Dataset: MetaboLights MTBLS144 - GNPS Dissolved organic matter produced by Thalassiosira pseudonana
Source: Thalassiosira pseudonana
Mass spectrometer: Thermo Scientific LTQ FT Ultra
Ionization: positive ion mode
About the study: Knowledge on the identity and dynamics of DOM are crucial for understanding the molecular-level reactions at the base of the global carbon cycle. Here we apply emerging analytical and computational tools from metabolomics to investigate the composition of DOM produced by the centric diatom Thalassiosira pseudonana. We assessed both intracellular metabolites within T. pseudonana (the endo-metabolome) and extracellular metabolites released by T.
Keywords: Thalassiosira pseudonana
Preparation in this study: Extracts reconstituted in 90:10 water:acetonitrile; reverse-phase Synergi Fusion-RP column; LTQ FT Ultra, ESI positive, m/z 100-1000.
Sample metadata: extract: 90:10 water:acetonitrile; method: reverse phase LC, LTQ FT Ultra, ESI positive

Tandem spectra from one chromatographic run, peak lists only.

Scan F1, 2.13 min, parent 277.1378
strong (>30%): 127.082 139.024 151.013
medium (5-30%): 140.050 235.159
weak (<5%): 235.874 277.136

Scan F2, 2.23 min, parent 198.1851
strong (>30%): 95.060 97.035 107.123 138.030 156.000 156.868 160.983
medium (5-30%): 67.037 81.093 86.014 93.113 109.102 111.104 122.983 128.134 137.107 139.015 140.166 141.096 151.011 155.118 161.886

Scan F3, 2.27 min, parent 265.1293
strong (>30%): 167.079
medium (5-30%): 139.055 168.056 223.930 237.131
weak (<5%): 122.023

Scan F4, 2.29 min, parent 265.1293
strong (>30%): 167.096
medium (5-30%): 139.107 168.062 223.910 237.152
weak (<5%): 122.055

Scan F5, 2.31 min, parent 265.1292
strong (>30%): 167.060
medium (5-30%): 139.085 168.084 237.099
weak (<5%): 122.068 223.950

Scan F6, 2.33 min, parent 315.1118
strong (>30%): 251.067 269.104
medium (5-30%): 122.062 139.054 167.049
weak (<5%): 221.172 252.100

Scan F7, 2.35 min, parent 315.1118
strong (>30%): 251.059 269.041
medium (5-30%): 122.076 139.083 167.104
weak (<5%): 221.081

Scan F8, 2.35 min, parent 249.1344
strong (>30%): 221.135
medium (5-30%): 122.082 124.108 204.091 222.072
weak (<5%): 123.043 203.128

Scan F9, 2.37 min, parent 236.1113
strong (>30%): 152.049 193.969
medium (5-30%): 152.999 177.039 194.947

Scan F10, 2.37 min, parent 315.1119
strong (>30%): 251.064 269.070
medium (5-30%): 139.080 167.073
weak (<5%): 122.098 221.109

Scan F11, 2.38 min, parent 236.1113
strong (>30%): 152.038 193.953
medium (5-30%): 152.990 177.086 195.016

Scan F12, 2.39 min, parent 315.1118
strong (>30%): 251.035 269.070
medium (5-30%): 122.020 139.028 167.075 252.064
weak (<5%): 221.059 270.034

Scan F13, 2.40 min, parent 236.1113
strong (>30%): 152.082 193.954
medium (5-30%): 153.027 155.003 177.087 194.908
weak (<5%): 195.830

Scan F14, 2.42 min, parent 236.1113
strong (>30%): 152.018 193.951
medium (5-30%): 153.184 154.954 194.853 195.886
weak (<5%): 179.136

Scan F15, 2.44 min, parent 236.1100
strong (>30%): 152.062 193.917
medium (5-30%): 114.023 154.879 194.866 195.864
weak (<5%): 179.153 211.775

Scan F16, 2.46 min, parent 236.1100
strong (>30%): 193.911
medium (5-30%): 152.061 154.877 194.871 195.853
weak (<5%): 114.013 179.114

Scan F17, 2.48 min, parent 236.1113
strong (>30%): 193.878
medium (5-30%): 151.994 154.883 194.815 195.870
weak (<5%): 113.962

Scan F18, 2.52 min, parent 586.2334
strong (>30%): 185.920 204.071
medium (5-30%): 392.060 486.777 536.437 544.677
weak (<5%): 189.199 405.170 488.053 537.007 542.811 543.726 549.078

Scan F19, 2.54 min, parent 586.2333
strong (>30%): 204.046
medium (5-30%): 185.921 189.139 326.203 392.151 488.213 489.049 544.601
weak (<5%): 388.032 543.961

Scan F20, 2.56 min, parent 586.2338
strong (>30%): 204.006
medium (5-30%): 186.077 189.106 391.931 457.895 487.025 487.988 509.947 510.957 544.674 545.506
weak (<5%): 355.965 427.141 439.054 456.062 526.036 526.536 527.516 542.419 543.552 549.151 557.357

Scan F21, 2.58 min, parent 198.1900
strong (>30%): 155.944 156.921
medium (5-30%): 81.023 97.032 107.107 109.133 110.082 111.096 113.140 113.990 121.163 133.118 137.038 138.131 139.053 141.084 142.087 151.179 152.025 154.991 160.908 169.004

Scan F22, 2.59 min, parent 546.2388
strong (>30%): 188.941 316.987 334.961 365.049 511.101
medium (5-30%): 171.204 256.810 269.111 287.017 298.737 333.828 334.337 382.200 475.742 498.829 504.652 505.702 509.947 513.605 523.032
weak (<5%): 448.773 507.609

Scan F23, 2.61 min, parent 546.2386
strong (>30%): 188.988 316.963 334.290 334.850 365.103 504.533 511.090
medium (5-30%): 171.093 256.858 286.807 298.953 341.083 382.264 382.842 399.065 446.408 447.021 463.919 496.749 500.933 501.504 505.111

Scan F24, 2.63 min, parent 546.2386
strong (>30%): 188.967 317.002 334.835 365.114 511.015
medium (5-30%): 171.194 287.268 333.925 379.904 381.817 410.929 446.955 447.786 481.754 492.159 500.903 502.147 503.588 504.201 504.721 505.828 509.783

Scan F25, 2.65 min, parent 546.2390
strong (>30%): 189.026 316.992 334.681 365.201 504.693 510.998
medium (5-30%): 171.033 299.127 304.886 309.733 340.829 364.687 418.179 457.834 466.495 468.199 486.590 498.875 500.249 501.071 503.616 513.683

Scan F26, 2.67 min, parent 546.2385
strong (>30%): 189.080 317.027 334.706 504.759 510.672 511.198
medium (5-30%): 171.199 287.114 340.224 365.053 381.366 382.131 382.878 446.690 447.796 486.775 492.977 499.904 500.726 501.740 502.794 505.692

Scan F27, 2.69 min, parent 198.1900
strong (>30%): 137.879 155.882 157.007 160.912
medium (5-30%): 69.061 81.077 97.107 107.065 121.058 123.102 125.008 132.957 136.121 136.896 139.037 140.061 141.115 151.101 152.004 153.128 154.194 155.106

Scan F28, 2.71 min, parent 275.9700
strong (>30%): 233.954 234.923
medium (5-30%): 139.129 143.009 216.006 228.877 232.811
weak (<5%): 127.140 150.984 216.865 232.081 246.745

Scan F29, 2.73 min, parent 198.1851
strong (>30%): 138.022 156.052 156.976
medium (5-30%): 81.046 93.092 100.124 107.063 121.068 128.019 135.069 137.162 138.940 141.102 142.073 151.055 152.039 153.126 154.159 155.006 161.017 162.032 168.073

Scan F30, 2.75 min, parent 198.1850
strong (>30%): 155.957 157.021
medium (5-30%): 69.094 86.076 95.118 97.135 107.112 110.942 114.036 122.941 124.008 137.114 139.016 141.184 151.066 152.039 154.057 155.046 161.071 162.093 168.115
weak (<5%): 125.165

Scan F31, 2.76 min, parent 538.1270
strong (>30%): 333.895 408.974
medium (5-30%): 231.073 305.945 316.890 334.969 496.573
weak (<5%): 307.027 318.073 410.059

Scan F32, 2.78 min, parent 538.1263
strong (>30%): 333.898 408.980
medium (5-30%): 231.004 306.044 317.082 334.960 409.892 496.725

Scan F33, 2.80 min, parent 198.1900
strong (>30%): 156.919 198.190
medium (5-30%): 137.986 141.104 155.024 155.960 161.047 169.176
weak (<5%): 81.089 83.031 100.138 107.104 124.939 128.039 137.006 138.986 141.997 151.140 152.151 152.990 163.134 171.157

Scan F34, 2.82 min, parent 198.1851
strong (>30%): 155.975 156.962
medium (5-30%): 81.084 100.055 107.143 121.045 137.140 138.142 139.123 141.069 151.012 152.151 153.050 154.192 155.044 161.027 163.021 169.103 170.121
weak (<5%): 114.951 134.073 168.051

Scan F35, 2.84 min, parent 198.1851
strong (>30%): 155.957 156.923
medium (5-30%): 83.061 95.120 95.901 97.084 114.126 121.103 127.040 128.137 133.020 138.093 139.128 141.078 152.114 154.158 155.090 158.124 160.983 163.054 169.119 170.058

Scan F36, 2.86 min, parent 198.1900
strong (>30%): 198.194
medium (5-30%): 138.124 141.110 155.987 156.946 160.944
weak (<5%): 83.102 93.069 121.109 125.139 128.143 133.109 136.966 138.972 146.155 151.148 152.077 153.135 154.951 162.097 163.058 170.191

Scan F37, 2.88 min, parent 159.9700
strong (>30%): 97.005 97.955 117.975
medium (5-30%): 91.083 114.149 114.966 116.042 116.926 118.920 132.099
weak (<5%): 113.131 122.988 142.024

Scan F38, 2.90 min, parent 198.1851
strong (>30%): 155.986 156.978
medium (5-30%): 81.113 83.093 93.066 97.007 107.072 109.032 111.030 121.122 123.034 128.096 138.069 138.937 141.030 151.041 153.891 155.027 157.887 160.984 168.808 170.128

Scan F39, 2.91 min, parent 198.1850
strong (>30%): 155.974 156.865
medium (5-30%): 81.071 93.026 95.020 107.129 111.092 114.140 121.003 125.107 138.004 139.022 141.065 142.106 151.000 152.128 153.123 154.185 155.013 161.067 166.096 170.077

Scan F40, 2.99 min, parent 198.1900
strong (>30%): 198.189
medium (5-30%): 97.028 155.136 155.994 156.878
weak (<5%): 69.020 93.072 95.108 98.038 100.001 107.144 111.097 114.142 121.127 137.015 138.097 139.048 141.114 152.040 160.974 162.977 170.147

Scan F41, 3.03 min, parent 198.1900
strong (>30%): 155.939 156.933
medium (5-30%): 83.110 95.022 97.057 107.134 109.120 121.127 128.073 135.049 137.023 138.058 139.135 140.992 141.998 152.039 153.048 155.052 157.835 161.091 163.003 170.096

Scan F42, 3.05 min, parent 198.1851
strong (>30%): 155.939 156.940
medium (5-30%): 69.091 83.089 86.092 97.126 109.145 114.134 128.142 135.081 138.053 139.038 141.167 151.183 152.144 152.948 155.044 161.018 161.996 163.109 169.096
weak (<5%): 137.066

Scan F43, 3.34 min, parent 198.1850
strong (>30%): 155.941 157.000
medium (5-30%): 69.069 81.111 83.068 97.074 100.073 107.055 121.096 123.152 128.098 137.096 138.178 138.933 140.984 154.959 157.895 161.017 163.159 168.015 169.001 170.118

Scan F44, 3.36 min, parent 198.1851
strong (>30%): 155.991 156.950
medium (5-30%): 81.072 93.083 95.085 107.032 133.144 137.155 138.161 139.134 141.036 142.087 150.998 152.033 153.145 155.067 157.884 161.036 162.054
weak (<5%): 71.070 114.040 125.059

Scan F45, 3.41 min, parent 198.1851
strong (>30%): 155.981 156.987
medium (5-30%): 72.101 83.067 97.114 107.077 111.114 121.063 125.130 137.158 138.106 139.082 141.080 151.102 152.049 154.993 157.963 161.146 168.952 170.211
weak (<5%): 108.995 162.113

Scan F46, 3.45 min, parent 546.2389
strong (>30%): 188.976 365.084 382.448 510.925
medium (5-30%): 171.200 239.096 256.971 302.927 317.116 383.136 401.031 439.225 481.725 483.805 498.572 499.405 500.785 504.334 504.948 516.389 517.446 518.764

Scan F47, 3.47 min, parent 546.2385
strong (>30%): 189.007 365.027 511.297
medium (5-30%): 171.069 238.920 316.905 334.384 334.974 381.411 381.921 382.434 383.027 475.079 498.842 499.777 510.766 513.939 518.883
weak (<5%): 256.313 400.908 491.810 492.810

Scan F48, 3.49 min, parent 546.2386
strong (>30%): 189.095 364.999 382.903 510.911
medium (5-30%): 171.187 239.071 298.963 317.210 334.843 340.720 382.276 400.900 472.906 474.994 492.875 499.821 504.430 505.176 516.527
weak (<5%): 454.705 486.308 511.466

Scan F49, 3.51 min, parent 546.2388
strong (>30%): 189.079 364.996 510.957
medium (5-30%): 171.197 317.090 333.705 334.317 335.031 381.681 400.958 415.262 474.870 477.802 492.735 499.157 500.084 500.744 502.801 509.758
weak (<5%): 299.126 399.671 504.322

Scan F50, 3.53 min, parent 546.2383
strong (>30%): 188.931 365.127 511.126
medium (5-30%): 171.162 215.097 299.045 317.116 334.807 340.732 381.213 381.876 400.656 404.989 492.485 493.042 499.953 500.855 503.982 510.473 512.308 513.356 517.066

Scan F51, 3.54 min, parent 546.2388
strong (>30%): 188.927 364.993 504.574 511.102
medium (5-30%): 171.086 316.857 334.386 334.924 382.020 387.148 399.877 400.917 431.325 448.013 492.058 499.781 500.901 501.776 502.331 503.769 510.293 519.082

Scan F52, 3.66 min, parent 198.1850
strong (>30%): 155.929 156.879
medium (5-30%): 81.009 93.121 97.077 107.056 111.122 121.018 124.983 136.962 138.054 139.014 140.961 142.073 151.170 155.083 157.936 161.083 161.974 168.941 170.143 171.145

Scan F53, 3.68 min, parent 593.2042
strong (>30%): 216.992 405.095
medium (5-30%): 406.097
weak (<5%): 533.014

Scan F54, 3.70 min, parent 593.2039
strong (>30%): 405.075
medium (5-30%): 216.986 406.184

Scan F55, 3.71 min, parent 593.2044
strong (>30%): 216.999 405.050
medium (5-30%): 406.117

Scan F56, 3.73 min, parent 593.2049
strong (>30%): 405.089
medium (5-30%): 217.135 406.161

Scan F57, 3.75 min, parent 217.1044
strong (>30%): 170.983 174.948 175.903 176.926
medium (5-30%): 105.046 111.145 133.095 155.174 169.952 172.014 173.076 173.966 179.935 181.052 186.009 194.023
weak (<5%): 125.143 126.040 153.821 168.837 177.875 189.068

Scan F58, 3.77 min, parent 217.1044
strong (>30%): 170.989 174.891 175.950 176.918
medium (5-30%): 111.108 153.184 155.190 169.876 172.062 172.986 174.072 180.086 181.059 189.101
weak (<5%): 99.010 127.048 129.830 144.979 152.027 154.096 187.155

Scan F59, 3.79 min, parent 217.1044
strong (>30%): 174.952 175.990
medium (5-30%): 130.065 152.135 155.024 170.006 171.083 172.083 173.017 174.143 176.923 180.008 180.961 189.042
weak (<5%): 129.077 157.140 166.846 188.106 189.967 192.845 194.067

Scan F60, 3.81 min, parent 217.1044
strong (>30%): 174.914 175.910
medium (5-30%): 100.093 126.972 135.047 139.126 142.994 152.963 155.142 166.873 170.969 173.005 173.937 176.923 179.862 181.085 188.008 189.051
weak (<5%): 102.053 123.007 168.985 189.996

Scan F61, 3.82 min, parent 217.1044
strong (>30%): 155.061 174.892 175.997 177.032
medium (5-30%): 80.961 126.963 152.035 161.161 169.985 171.064 172.160 173.103 173.915 181.219 187.115 187.916 190.175
weak (<5%): 97.888 100.107 128.065 160.030 179.950

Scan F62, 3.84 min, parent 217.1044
strong (>30%): 174.873 175.833
medium (5-30%): 125.056 129.975 170.171 170.887 171.968 173.146 174.028 176.938 181.036
weak (<5%): 105.980 133.105 134.003 155.943 169.096 180.086

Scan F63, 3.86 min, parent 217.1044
strong (>30%): 174.922 175.950
medium (5-30%): 128.906 153.138 155.151 158.089 163.068 170.060 170.986 172.132 172.914 176.944 181.198 186.947 189.118
weak (<5%): 173.798 180.054 205.907
